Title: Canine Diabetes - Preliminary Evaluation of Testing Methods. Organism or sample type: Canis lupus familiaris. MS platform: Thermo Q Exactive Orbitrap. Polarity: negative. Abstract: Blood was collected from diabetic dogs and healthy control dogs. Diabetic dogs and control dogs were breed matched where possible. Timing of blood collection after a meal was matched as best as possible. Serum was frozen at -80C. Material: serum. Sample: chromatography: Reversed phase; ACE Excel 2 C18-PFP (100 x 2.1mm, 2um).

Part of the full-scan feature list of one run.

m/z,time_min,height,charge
118.015,6.33,1.9e5,-
203.002,6.35,7.6e4,-
368.071,6.35,6.1e5,1
346.089,6.35,3.7e5,-
138.031,6.35,1.8e5,1
256.094,6.35,1.1e5,-
601.174,6.35,1.1e5,1
430.041,6.35,8.6e4,-
344.073,6.35,6.9e4,-
390.079,6.35,5.4e5,1
412.061,6.35,2.5e5,1
358.042,6.35,7.4e4,-
84.009,6.37,4.5e5,-
75.008,6.37,1.9e5,-
159.077,6.37,1.6e5,1
139.015,6.37,8.7e4,-
206.997,6.37,7.2e4,-
116.072,6.37,1.5e5,-
278.064,6.39,9.4e4,-
92.025,6.41,2.1e5,-
220.065,6.41,1.4e5,1
130.087,6.42,1.2e5,-
92.007,6.45,2.3e5,-
99.020,6.45,1.4e5,-
89.010,6.45,1.1e5,-
253.083,6.49,4.6e5,1
190.051,6.49,4.4e5,1
275.065,6.49,2.5e5,1
88.966,6.49,9.7e4,-
236.056,6.49,7.7e4,-
337.035,6.49,7.6e4,-
173.045,6.49,2.3e5,1
103.015,6.49,1.4e5,-
156.067,6.50,1.1e5,1
131.035,6.52,9.8e4,-
99.020,6.54,1.4e5,-
283.068,6.56,7.3e4,-
293.054,6.58,1.1e5,-
303.083,6.58,1.2e5,-
92.025,6.60,2.2e5,1
88.965,6.60,9.2e4,-
173.009,6.61,7.4e4,-
188.093,6.61,7.2e4,-
169.098,6.62,1.4e5,1
308.099,6.62,1.1e5,-
286.091,6.62,1.1e5,-
142.087,6.63,9.3e4,-
141.056,6.63,7.2e4,-
219.077,6.66,9.4e4,-
143.035,6.67,9.2e4,-
149.028,6.67,2.6e5,1
281.089,6.68,9.9e4,-
97.040,6.68,7.9e4,-
113.036,6.69,2.0e5,-
126.020,6.69,8.6e4,-
129.019,6.70,1.4e5,-
146.961,6.70,2.7e5,-
92.007,6.71,2.3e5,-
98.024,6.71,2.2e5,-
96.009,6.71,1.0e5,-
99.020,6.72,1.7e5,-
225.088,6.73,3.4e5,1
92.025,6.73,2.2e5,-
327.094,6.73,1.4e5,1
127.015,6.73,1.3e5,-
214.108,6.73,1.0e5,-
130.087,6.73,4.7e5,1
129.031,6.73,1.0e5,-
365.135,6.73,8.4e4,1
137.036,6.74,1.2e5,-
212.054,6.74,7.7e4,-
143.071,6.75,1.9e5,-
168.067,6.77,8.5e4,-
235.072,6.80,2.5e5,1
187.109,6.80,9.0e4,-
284.088,6.81,1.0e5,-
330.094,6.81,8.5e4,-
286.984,6.81,6.9e4,-
92.007,6.83,2.4e5,-
180.041,6.83,7.4e4,-
245.114,6.83,5.9e5,1
229.156,6.83,1.8e5,1
227.104,6.83,1.7e5,1
267.096,6.83,7.4e4,-
157.051,6.83,2.5e5,1
199.007,6.83,8.9e4,-
86.024,6.83,7.1e4,-
290.034,6.84,1.2e5,1
88.965,6.84,7.1e4,-
155.991,6.84,6.9e4,-
92.025,6.84,1.9e5,-
186.077,6.85,1.5e5,-
265.030,6.86,1.5e5,1
159.066,6.86,1.2e5,-
115.076,6.86,9.8e4,-
370.144,6.86,1.2e5,1
153.031,6.86,9.8e4,-
327.001,6.86,7.8e4,-
281.101,6.87,8.9e4,-
200.093,6.87,7.1e4,-
85.065,6.87,7.7e4,-
259.013,6.87,3.5e5,1
187.014,6.87,2.8e5,1
287.038,6.87,9.4e4,-
230.997,6.87,8.6e4,-
243.048,6.87,8.3e4,-
222.974,6.88,1.2e5,-
241.033,6.88,1.1e5,-
470.151,6.88,1.1e5,1
219.077,6.88,9.7e4,-
448.144,6.88,7.9e4,-
249.063,6.88,5.0e5,1
219.087,6.88,1.3e5,-
288.018,6.88,7.6e4,-
141.031,6.91,3.0e5,1
107.025,6.91,1.5e5,-
123.020,6.91,1.4e5,-
203.002,6.91,1.2e5,-
129.031,6.91,1.1e5,-
143.046,6.91,7.5e4,-
127.040,6.92,1.6e5,-
111.020,6.92,1.7e5,-
95.025,6.92,7.6e4,-
218.049,6.93,1.1e5,1
435.141,6.93,7.3e4,1
260.129,6.93,1.6e5,-
303.072,6.93,7.7e4,-
92.025,6.94,1.9e5,1
174.056,6.94,5.4e5,-
176.039,6.94,3.1e5,1
181.051,6.94,2.4e5,-
242.043,6.94,9.0e4,-
130.066,6.94,7.1e4,-
252.985,6.96,7.5e4,-
229.119,6.96,4.1e5,1
178.977,6.96,9.5e4,-
222.974,6.96,8.3e4,-
309.109,6.97,1.2e5,1
303.072,6.99,8.5e4,-
158.082,6.99,5.4e5,1
315.072,7.01,1.8e5,1
357.026,7.01,1.1e5,1
188.986,7.03,4.4e5,1
310.116,7.04,1.4e5,1
213.038,7.04,9.1e4,-
167.032,7.04,1.5e5,-
229.003,7.04,7.3e4,-
268.082,7.07,9.1e4,-
357.026,7.08,1.0e5,-
275.088,7.09,1.4e5,1
216.041,7.10,8.9e4,-
226.070,7.10,3.4e5,1
116.072,7.10,1.9e5,1
288.040,7.10,8.1e4,-
238.018,7.11,8.8e4,-
227.104,7.11,2.3e5,1
185.045,7.11,9.6e4,-
125.036,7.12,2.2e5,-
108.020,7.13,1.0e5,-
130.087,7.13,1.3e5,-
245.114,7.13,3.9e5,1
359.098,7.13,1.3e5,1
313.093,7.13,9.9e4,1
176.075,7.13,8.7e4,-
267.096,7.13,7.0e4,-
284.035,7.14,8.7e4,-
259.130,7.16,2.4e5,1
165.023,7.17,1.6e5,-
127.051,7.17,1.0e5,-
253.119,7.17,1.7e5,1
204.981,7.18,2.4e5,1
234.080,7.18,2.1e5,1
279.102,7.19,3.9e5,1
229.156,7.19,1.3e5,1
304.914,7.20,9.7e4,-
233.012,7.20,7.7e4,-
245.114,7.21,2.2e5,1
219.087,7.23,3.5e5,1
141.056,7.23,4.1e5,1
313.056,7.23,1.3e5,1
285.005,7.24,1.3e5,1
261.007,7.25,2.2e5,1
92.025,7.25,1.9e5,-
310.931,7.25,7.9e4,-
125.900,7.27,1.1e5,-
258.041,7.27,1.0e5,-
123.902,7.28,1.8e5,-
171.012,7.29,7.0e4,-
136.863,7.30,3.2e5,-
164.072,7.30,7.6e4,-
130.087,7.30,1.3e5,-
143.071,7.31,1.3e5,-
187.061,7.31,1.3e5,-
140.986,7.31,7.2e4,-
99.045,7.31,2.5e5,1
143.035,7.31,1.3e5,-
158.979,7.32,1.6e5,-
92.007,7.33,2.5e5,-
281.112,7.33,1.5e5,1
128.035,7.33,9.5e4,-
